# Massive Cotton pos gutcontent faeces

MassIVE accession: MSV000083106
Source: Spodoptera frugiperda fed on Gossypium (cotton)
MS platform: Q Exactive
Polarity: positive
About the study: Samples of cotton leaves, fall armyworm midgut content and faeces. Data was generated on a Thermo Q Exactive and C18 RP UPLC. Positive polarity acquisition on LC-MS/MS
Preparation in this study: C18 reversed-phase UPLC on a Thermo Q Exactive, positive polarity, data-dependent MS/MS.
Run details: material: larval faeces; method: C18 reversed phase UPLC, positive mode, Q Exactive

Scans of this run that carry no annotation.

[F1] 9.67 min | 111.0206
78.9995 22
79.0184 4
88.0048 100
97.0101 10

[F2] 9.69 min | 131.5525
78.9995 11
79.0185 6
88.0048 100
97.0101 13
111.0206 5
115.9644 12
122.0195 8

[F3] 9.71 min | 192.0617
82.0143 6
86.9934 4
96.9956 5
100.0248 8
110.0091 31
123.9647 5
128.0195 100
146.0300 15
151.0354 11
169.0349 4

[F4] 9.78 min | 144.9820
62.9298 8
103.9561 7
104.0091 9
105.0705 5
117.0702 5
121.9664 56
122.0195 100

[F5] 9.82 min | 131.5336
78.9995 19
79.0184 9
88.0048 100
91.0548 4
97.0100 19
99.0038 5
100.0145 6
111.0207 6
115.9643 14
122.0195 11

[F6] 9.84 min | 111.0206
78.9996 30
79.0186 5
88.0048 100
97.0100 9

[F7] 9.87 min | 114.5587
62.0245 30
69.0705 14
71.0298 100
80.0350 6
81.9964 9
82.9951 6
91.0011 13
91.0580 7

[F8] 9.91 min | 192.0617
82.0144 6
100.0249 6
110.0091 30
123.9647 6
128.0195 100
146.0300 11
151.0354 13
169.0349 6

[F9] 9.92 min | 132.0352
78.9996 15
79.0185 8
79.9975 11
88.0048 100
89.0025 73
97.0102 15
98.0077 14
99.0037 5
100.0146 6
111.0207 6
112.0184 5
115.9644 15
117.9599 10
122.0193 16

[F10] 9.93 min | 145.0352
62.9297 5
103.9560 6
104.0090 7
121.9664 49
122.0195 100
145.0350 6

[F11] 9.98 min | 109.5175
78.9996 21
79.9973 19
88.0048 100
89.0025 61
97.0101 11
98.0077 6

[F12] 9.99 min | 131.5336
78.9996 19
79.0184 7
88.0048 100
97.0101 11
111.0206 6
115.9644 12
122.0195 5

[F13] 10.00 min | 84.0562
56.0502 29
65.9468 5
84.0562 100

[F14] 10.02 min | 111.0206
78.9995 23
88.0048 100
97.0100 7

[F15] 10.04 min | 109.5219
77.9994 70
87.0046 100

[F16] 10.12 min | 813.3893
357.8069 3
487.2667 17
489.2825 70
636.5866 3
724.3296 3
813.3874 100

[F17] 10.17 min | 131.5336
78.9996 14
79.0184 6
88.0048 100
97.0100 16
115.9644 15
116.9720 5
122.0195 6

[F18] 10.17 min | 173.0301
99.0038 5
104.0091 7
122.0196 36
131.0858 4
132.0038 39
148.9771 5
150.0144 100
173.0303 9

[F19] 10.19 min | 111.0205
78.9995 21
88.0048 100
97.0100 11

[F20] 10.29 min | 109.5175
78.9996 15
79.9973 12
88.0048 100
89.0025 57
97.0101 15
98.0077 7

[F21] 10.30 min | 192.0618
82.0143 5
100.0247 8
110.0090 30
118.9842 5
123.9644 6
128.0194 100
133.1013 12
134.1046 37
137.0962 4
138.0994 7
146.0297 11
150.1358 5
151.0356 11
169.0346 5
174.1360 10

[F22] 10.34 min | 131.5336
78.9996 20
79.0184 7
88.0048 100
97.0101 10
111.0206 7
115.9644 12
122.0196 4

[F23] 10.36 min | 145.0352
62.9297 9
103.9560 7
104.0090 8
105.0701 6
117.0704 4
121.9665 57
122.0195 100
130.0783 4
145.0354 10

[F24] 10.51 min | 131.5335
78.9996 19
88.0048 100
91.0547 4
97.0101 15
111.0206 7
115.9645 10
116.9720 4
122.0193 4

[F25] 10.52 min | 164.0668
82.0144 50
100.0248 100
107.0861 6
108.0892 9
118.0352 24
122.1049 4
123.0403 14
133.0841 8
141.0510 7

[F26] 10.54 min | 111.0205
78.9996 22
79.0184 5
88.0048 100
97.0100 12

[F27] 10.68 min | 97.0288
52.9395 2
53.0028 2
69.0342 29
69.0454 5
97.0289 100

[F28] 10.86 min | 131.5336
78.9995 15
79.0187 6
88.0048 100
97.0100 11
111.0209 4
115.9643 11

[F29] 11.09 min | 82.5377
54.8364 12
55.0549 100
61.6552 11

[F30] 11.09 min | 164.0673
82.0144 47
100.0248 100
108.0894 5
118.0352 27
123.0406 17
133.0845 5
141.0507 6

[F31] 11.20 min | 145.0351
62.9296 14
103.9560 19
104.0091 9
117.0702 4
121.9664 100
122.0194 97
145.0350 8

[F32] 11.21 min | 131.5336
78.9994 21
79.0185 5
88.0048 100
97.0101 7
111.0204 6
115.9643 19

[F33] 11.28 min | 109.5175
78.9995 20
79.0184 5
79.9973 17
88.0048 100
89.0025 68
97.0100 12
98.0077 8

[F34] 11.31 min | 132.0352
78.9994 8
79.0185 4
79.9973 9
88.0048 100
89.0025 79
97.0101 14
98.0076 13
100.0142 6
111.0205 10
112.0182 6
115.9645 8
117.9597 7
122.0193 6

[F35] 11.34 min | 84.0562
56.0502 47
57.0765 5
84.0562 100

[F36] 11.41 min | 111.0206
78.9996 32
88.0048 100
97.0099 9

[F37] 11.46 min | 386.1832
157.0159 5
158.9951 6
159.0317 5
170.9951 6
173.0107 9
185.0107 9
187.0265 4
189.0056 9
203.0208 6
213.0418 4
215.0577 34
217.0530 4
271.0840 18
285.0996 9
289.0944 8
297.0997 10
325.1314 10
327.1845 8
341.1256 39
343.1413 100
345.1365 5
345.1570 47
384.1677 7

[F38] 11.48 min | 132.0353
78.9995 16
79.0185 7
79.9973 8
88.0048 100
89.0025 88
97.0100 12
98.0078 10
100.0144 6
111.0205 10
112.0183 15
115.9644 15
117.9596 7

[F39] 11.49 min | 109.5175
78.9995 18
79.9972 16
88.0048 100
89.0025 63
97.0102 9
98.0077 9

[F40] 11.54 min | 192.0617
68.9828 5
82.0144 8
100.0249 8
110.0091 31
119.0495 10
123.9644 7
128.0195 100
146.0299 14
151.0353 15
169.0346 5

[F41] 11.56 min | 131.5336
78.9995 25
79.0185 5
88.0048 100
97.0099 9
111.0207 5
115.9645 15

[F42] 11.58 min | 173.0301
89.9404 5
104.0090 6
122.0194 35
128.9508 9
130.9666 8
131.0857 7
132.0037 35
145.1013 4
148.9769 8
149.9785 6
150.0143 100
173.0304 10

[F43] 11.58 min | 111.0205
78.9995 26
88.0048 100
97.0100 8

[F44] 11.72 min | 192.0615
82.0145 5
96.9956 6
100.0247 7
110.0090 29
123.9645 8
128.0194 100
146.0298 10
151.0352 14

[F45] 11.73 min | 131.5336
78.9994 20
79.0185 6
88.0048 100
97.0100 13
115.9644 13

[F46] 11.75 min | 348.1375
52.9345 6
55.9350 7
62.9324 5
66.0960 6
89.1240 6
125.0835 6
165.9708 16
210.0343 7
235.2270 7
237.8705 5
250.0655 10
252.0810 10
255.8805 14
304.1120 8
316.1124 8
318.1273 9
326.0969 8
328.1114 12
330.1266 9
346.1221 13
348.1378 100

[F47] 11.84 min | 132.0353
78.9996 19
79.0186 4
79.9973 16
88.0048 100
89.0025 64
97.0100 15
98.0077 8
100.0145 5
111.0206 7
115.9644 14
117.9600 6

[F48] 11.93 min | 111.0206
78.9996 29
88.0048 100
97.0100 5

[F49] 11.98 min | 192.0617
55.0549 5
68.9828 4
82.0143 6
96.9956 6
100.0249 7
110.0091 34
123.9646 10
128.0195 100
146.0300 11
151.0355 17
160.0822 8
169.0347 4
171.0894 4

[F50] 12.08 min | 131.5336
78.9996 32
79.0184 6
88.0048 100
97.0102 13
111.0206 6
115.9646 21

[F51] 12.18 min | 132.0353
78.9996 12
79.0184 6
79.9972 13
88.0048 100
89.0026 70
97.0101 13
98.0076 8
100.0145 8
111.0207 7
112.0184 8
115.9645 13
116.9723 5
117.9598 6
